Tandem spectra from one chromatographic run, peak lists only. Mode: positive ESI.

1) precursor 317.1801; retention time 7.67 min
m/z:
56.9663 115.9777 128.9862 146.9944 149.0620 169.0554 208.0643 257.1034 297.1390 317.1813
RelativeIntensity:
9 7 13 14 17 8 7 7 10 100

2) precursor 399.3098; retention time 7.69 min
m/z:
184.0768 303.1834 304.1880 399.3089
RelativeIntensity:
4 6 4 100

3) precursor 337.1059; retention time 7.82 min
m/z:
293.1794 308.9123 311.1891 312.1945 313.1963 329.2021 330.2043 331.2006 337.1064
RelativeIntensity:
15 4 100 21 5 73 15 6 10

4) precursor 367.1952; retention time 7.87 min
m/z:
115.9807 123.0110 193.0392 193.9481 209.0472 215.0577 228.0674 255.0898 365.1356 367.1961
RelativeIntensity:
4 4 4 4 4 4 5 5 4 100

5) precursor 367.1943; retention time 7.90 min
m/z:
105.0035 115.9795 209.0483 227.0584 267.0910 336.2225 338.2387 339.2466 356.2491 367.1958
RelativeIntensity:
4 4 6 6 3 6 9 4 4 100

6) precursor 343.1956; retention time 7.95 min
m/z:
105.0021 129.9938 148.0067 171.0359 201.0425 211.0672 223.0616 229.0725 241.0775 343.1949
RelativeIntensity:
3 3 4 3 3 5 3 6 5 100

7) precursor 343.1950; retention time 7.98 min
m/z:
183.0343 203.0585 211.0655 229.0766 233.1231 241.0751 281.1093 321.2277 337.2030 343.1963
RelativeIntensity:
3 3 3 3 3 3 3 6 7 100

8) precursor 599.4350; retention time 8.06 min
m/z:
319.1951 320.1989 337.2058 338.2088 339.2108 355.2166 356.2185
RelativeIntensity:
16 4 100 21 3 15 3

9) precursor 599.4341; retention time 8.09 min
m/z:
319.1951 320.1998 337.2059 338.2093 339.2100 355.2158 356.2178
RelativeIntensity:
17 4 100 20 3 14 3

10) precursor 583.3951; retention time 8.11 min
m/z:
184.0785 255.2322 311.2918 519.2682 537.1292 580.3822 583.3926
RelativeIntensity:
1 3 1 1 1 2 100

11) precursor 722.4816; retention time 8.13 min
m/z:
124.9978 146.9830 184.0741 185.0777 279.2702 361.2742 364.2645 542.4882 666.4807 722.4813
RelativeIntensity:
3 3 100 5 5 17 6 8 6 50

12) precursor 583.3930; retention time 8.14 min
m/z:
199.1699 255.2400 308.9139 337.2083 580.3845 581.3514 583.3951
RelativeIntensity:
2 1 1 1 2 1 100

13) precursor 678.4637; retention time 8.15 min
m/z:
184.0738 185.0810 495.3972 535.4052 678.4572
RelativeIntensity:
78 4 5 4 100

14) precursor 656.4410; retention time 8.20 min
m/z:
184.0752 519.2742 616.1757 617.1865 653.9257 656.4419
RelativeIntensity:
7 3 15 3 3 100

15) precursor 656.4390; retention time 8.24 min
m/z:
184.0748 616.1782 617.1737 653.4071 656.4417
RelativeIntensity:
8 18 7 5 100

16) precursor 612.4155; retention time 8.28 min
m/z:
244.9012 557.1674 610.3539 612.4155
RelativeIntensity:
3 2 2 100

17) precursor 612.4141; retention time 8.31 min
m/z:
557.1679 609.4110 612.4150
RelativeIntensity:
1 1 100

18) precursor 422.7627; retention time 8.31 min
m/z:
124.9970 222.9085 240.9185 295.1942 313.2046 331.2159 332.2184 343.1961 349.2269 421.2309
RelativeIntensity:
5 6 22 10 57 100 18 5 6 5

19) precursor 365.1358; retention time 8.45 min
m/z:
90.9767 158.9611 321.2115 322.2157 339.2205 340.2233 357.2308 358.2332 365.1395
RelativeIntensity:
7 5 11 6 100 29 39 15 15

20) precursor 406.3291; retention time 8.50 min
m/z:
184.0725 264.2668 321.2101 322.2155 339.2205 340.2250 357.2299 358.2374 360.3237 361.3282
RelativeIntensity:
5 4 22 5 100 29 48 10 13 4

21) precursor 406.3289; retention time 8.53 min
m/z:
264.2640 321.2081 322.2141 337.1052 339.2198 340.2258 357.2310 358.2337 360.3205 406.3342
RelativeIntensity:
5 12 4 8 100 31 50 8 9 6

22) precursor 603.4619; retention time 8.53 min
m/z:
104.1063 184.0741 321.2092 322.2133 339.2198 340.2234 357.2298 358.2353 543.3412 544.3455
RelativeIntensity:
8 19 13 3 100 30 38 7 12 4

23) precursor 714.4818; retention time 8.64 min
m/z:
109.1008 184.0720 239.2377 263.2416 280.1910 337.2715 575.5007 576.5063 577.5109 714.4803
RelativeIntensity:
3 17 3 3 6 4 58 20 5 100

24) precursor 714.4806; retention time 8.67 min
m/z:
86.0993 184.0726 263.2377 306.2760 313.2768 361.2759 575.5010 576.5038 577.5042 714.4807
RelativeIntensity:
2 20 3 3 3 6 55 12 3 100

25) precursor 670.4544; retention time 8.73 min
m/z:
184.0758 670.4549
RelativeIntensity:
3 100

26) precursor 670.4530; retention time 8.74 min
m/z:
184.0757 280.1996 670.4545
RelativeIntensity:
2 1 100

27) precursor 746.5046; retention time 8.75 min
m/z:
164.0081 184.0733 361.2746 602.5205 603.5212 703.4666 704.4660 743.4985 744.0038 746.5049
RelativeIntensity:
32 100 47 48 17 60 25 22 15 54

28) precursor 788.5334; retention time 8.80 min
m/z:
184.0732 185.0765 605.5453 786.5009 788.5323
RelativeIntensity:
100 6 4 3 19

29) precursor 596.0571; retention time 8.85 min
m/z:
184.0737 460.8118 594.3702 594.4476 596.0560
RelativeIntensity:
40 7 7 11 100

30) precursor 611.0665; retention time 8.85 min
m/z:
609.3887 611.0643
RelativeIntensity:
4 100

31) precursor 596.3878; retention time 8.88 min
m/z:
104.1076 184.0728 185.0764 594.4486 596.3881
RelativeIntensity:
15 35 4 13 100

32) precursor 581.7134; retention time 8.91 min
m/z:
226.9490 240.9176 330.8849 348.8943 422.8262 450.8270 490.8037 581.7124
RelativeIntensity:
6 5 12 10 6 7 5 100

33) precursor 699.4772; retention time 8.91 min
m/z:
184.0726 185.0759 226.9490 311.2530 311.2925 362.9264 674.4346 696.6464 697.6406 699.4734
RelativeIntensity:
100 6 5 4 19 3 4 6 3 76

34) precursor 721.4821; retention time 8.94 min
m/z:
184.0729 266.2828 279.2693 361.2708 364.2570 490.8156 583.5066 666.4807 719.4236 721.4859
RelativeIntensity:
55 5 5 37 9 5 7 7 4 100

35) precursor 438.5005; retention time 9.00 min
m/z:
242.2830 438.5007
RelativeIntensity:
3 100

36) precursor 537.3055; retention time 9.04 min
m/z:
129.9878 537.3065
RelativeIntensity:
3 100

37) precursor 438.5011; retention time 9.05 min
m/z:
437.2346 438.4368 438.5002
RelativeIntensity:
4 4 100

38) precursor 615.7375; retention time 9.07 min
m/z:
264.2672 557.1698 615.7340
RelativeIntensity:
7 7 100

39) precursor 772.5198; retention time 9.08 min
m/z:
164.0080 184.0720 185.0771 729.4761 730.4819 756.5505 757.5508 769.4810 770.4787 772.5189
RelativeIntensity:
5 100 6 5 3 8 4 3 3 51

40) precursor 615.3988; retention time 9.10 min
m/z:
104.1064 557.1496 615.4002
RelativeIntensity:
4 6 100

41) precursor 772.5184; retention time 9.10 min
m/z:
164.0068 184.0721 185.0732 226.9494 729.4845 756.5537 757.5502 769.4879 770.4974 772.5178
RelativeIntensity:
4 100 7 7 6 8 4 4 5 36

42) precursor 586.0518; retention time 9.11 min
m/z:
226.9505 451.2447 558.0074 586.0494
RelativeIntensity:
4 6 6 100

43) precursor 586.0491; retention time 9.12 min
m/z:
584.3799 586.0468
RelativeIntensity:
4 100

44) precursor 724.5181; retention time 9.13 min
m/z:
184.0714 361.2681 362.2720 364.2583 542.4839 544.5037 666.4789 668.4854 679.4627 722.5049
RelativeIntensity:
48 100 22 27 21 24 20 29 20 23

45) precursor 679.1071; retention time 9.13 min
m/z:
184.0719 185.0763 186.0768 679.1085
RelativeIntensity:
100 9 5 71

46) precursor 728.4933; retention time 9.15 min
m/z:
146.9805 184.0720 361.2770 362.2718 544.4981 585.5164 666.4802 668.4916 726.5416 728.4930
RelativeIntensity:
7 21 6 7 5 6 5 8 4 100

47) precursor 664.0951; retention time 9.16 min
m/z:
184.0729 460.8049 661.4003 661.7507 664.0969
RelativeIntensity:
10 6 6 8 100

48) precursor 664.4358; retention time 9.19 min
m/z:
184.0714 223.2080 361.2699 661.3859 664.4347
RelativeIntensity:
8 5 27 6 100

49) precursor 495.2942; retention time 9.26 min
m/z:
90.9758 158.9626 220.9317 226.9518 242.9159 360.8491 400.8388 495.2939
RelativeIntensity:
8 13 2 7 2 3 4 100

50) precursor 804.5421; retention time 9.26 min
m/z:
146.9803 184.0712 621.4785 622.4815 745.4670 746.4714 801.5378 802.0374 802.5416 804.5424
RelativeIntensity:
27 100 30 15 30 14 29 29 15 38

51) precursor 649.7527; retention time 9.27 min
m/z:
308.9037 330.8828 490.8086 647.4542 649.7598
RelativeIntensity:
7 12 12 8 100

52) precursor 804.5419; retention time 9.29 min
m/z:
146.9808 184.0715 621.4769 622.4796 745.4689 746.4706 801.5349 802.0414 802.5384 804.5422
RelativeIntensity:
33 100 48 21 34 19 24 22 12 50

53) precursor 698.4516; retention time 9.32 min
m/z:
184.0717 185.0742 226.9467 279.2667 311.2914 312.2943 337.2728 514.4539 696.6388 698.4503
RelativeIntensity:
100 6 9 3 22 13 31 3 11 53

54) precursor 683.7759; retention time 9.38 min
m/z:
184.0715 311.2887 681.4223 683.7773
RelativeIntensity:
4 7 6 100

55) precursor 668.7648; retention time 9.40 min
m/z:
666.7524 668.7651
RelativeIntensity:
4 100

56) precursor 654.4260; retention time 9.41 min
m/z:
422.8207 490.8220 651.3668 652.0755 652.4014 654.4240
RelativeIntensity:
4 5 4 4 5 100

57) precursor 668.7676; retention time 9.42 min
m/z:
158.9631 226.9513 311.2902 665.4368 668.7668
RelativeIntensity:
8 7 9 5 100

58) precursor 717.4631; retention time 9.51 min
m/z:
164.0047 184.0712 226.9477 466.8602 558.7916 575.4283 673.4072 674.4136 715.4976 717.4632
RelativeIntensity:
15 89 8 11 10 9 15 10 7 100

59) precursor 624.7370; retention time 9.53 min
m/z:
393.9633 455.9769 475.9883 477.9818 539.9966 558.0081 622.0183 623.0207 624.7399
RelativeIntensity:
3 2 3 5 13 4 100 19 9

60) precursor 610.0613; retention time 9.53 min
m/z:
104.1058 184.0725 185.0731 607.3903 608.0354 608.4586 610.0641
RelativeIntensity:
27 100 5 5 5 36 97

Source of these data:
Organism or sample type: Mus musculus
Acquired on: impact
Preparation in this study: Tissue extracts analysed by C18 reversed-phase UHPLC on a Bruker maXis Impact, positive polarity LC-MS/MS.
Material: uterus
Method: C18 RP-UHPLC positive maXis Impact
Treatment: Trichomonas colonization
Repository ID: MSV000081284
